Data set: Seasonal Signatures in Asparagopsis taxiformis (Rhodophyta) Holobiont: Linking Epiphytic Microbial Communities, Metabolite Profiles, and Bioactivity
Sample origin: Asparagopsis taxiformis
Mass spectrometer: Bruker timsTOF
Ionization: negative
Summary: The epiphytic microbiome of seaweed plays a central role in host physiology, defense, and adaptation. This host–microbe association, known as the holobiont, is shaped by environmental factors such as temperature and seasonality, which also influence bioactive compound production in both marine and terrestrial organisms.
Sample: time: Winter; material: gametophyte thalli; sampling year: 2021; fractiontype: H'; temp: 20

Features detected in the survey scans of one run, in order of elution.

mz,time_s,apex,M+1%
274.8226,25,8.6e3,-
141.0169,27,1.0e6,5
253.0932,27,3.5e5,10
223.0202,27,1.7e5,7
305.0236,27,1.3e5,8
284.7336,27,9.0e4,-
286.7314,27,8.7e4,-
116.9725,27,8.2e4,-
127.0014,27,7.7e4,-
388.6395,27,6.2e4,-
387.0265,27,5.8e4,-
490.5476,27,4.8e4,-
492.5457,27,4.5e4,-
386.6413,27,3.8e4,-
390.6376,27,3.7e4,-
446.5978,27,3.5e4,-
160.8431,27,3.4e4,-
282.7357,27,3.1e4,-
448.5955,27,2.8e4,-
288.7293,27,2.8e4,-
118.9695,27,2.6e4,-
313.1145,27,2.6e4,11
488.5498,27,2.4e4,-
444.6001,27,2.2e4,-
494.5437,27,2.1e4,-
198.9756,27,2.1e4,-
177.8697,27,1.9e4,-
209.0047,27,1.9e4,-
158.8452,27,1.7e4,-
162.8412,27,1.5e4,-
279.7780,27,1.5e4,-
179.8678,27,1.1e4,-
392.6351,27,9.6e3,-
383.6844,27,9.6e3,-
384.6436,27,9.6e3,-
276.8205,27,9.3e3,-
199.9928,27,8.6e3,-
201.9909,27,8.1e3,-
381.6861,27,7.3e3,-
385.6821,27,6.2e3,-
102.9570,27,5.3e3,-
182.8250,29,8.1e5,-
180.8271,29,4.3e5,-
184.8229,29,4.2e5,-
163.8965,29,3.6e5,-
165.8945,29,3.3e5,2
160.9220,29,2.6e5,-
162.9200,29,2.6e5,-
211.8827,29,1.7e5,-
276.7995,29,1.6e5,-
138.8753,29,1.1e5,-
146.9661,29,1.1e5,-
333.0195,29,8.3e4,10
136.8776,29,7.9e4,-
242.9252,29,5.3e4,-
244.9231,29,5.2e4,-
381.0053,29,4.6e4,10
324.9284,29,4.1e4,-
143.9915,29,4.0e4,-
326.9264,29,3.8e4,-
267.8030,29,3.7e4,-
436.9256,29,3.2e4,-
110.9757,29,2.7e4,-
140.8726,29,2.5e4,-
240.7838,29,2.4e4,-
148.9043,29,2.2e4,-
146.9064,29,2.0e4,-
119.9471,29,1.7e4,-
265.8050,29,1.7e4,-
434.9275,29,1.6e4,-
269.8010,29,1.6e4,-
344.6898,29,1.6e4,-
438.9237,29,1.6e4,-
242.7814,29,1.6e4,-
369.7110,29,1.6e4,-
291.0078,29,1.5e4,-
342.6919,29,1.5e4,-
289.0701,29,1.5e4,-
371.7091,29,1.4e4,-
220.8786,29,1.4e4,-
471.6191,29,1.2e4,-
238.7858,29,1.0e4,-
225.9946,29,1.0e4,-
427.6694,29,9.6e3,-
245.8998,29,9.5e3,-
248.8743,29,8.5e3,-
223.8535,29,8.4e3,-
250.8725,29,8.0e3,-
325.7617,29,6.4e3,-
221.8552,29,5.8e3,-
431.6646,29,5.6e3,-
367.7135,29,5.5e3,-
204.9124,29,5.2e3,-
121.9441,29,5.2e3,-
332.8144,29,5.0e3,-
129.9760,29,4.7e3,-
291.0673,29,4.7e3,-
373.7070,29,4.6e3,-
126.9050,31,2.7e6,-
172.8431,31,1.8e6,1
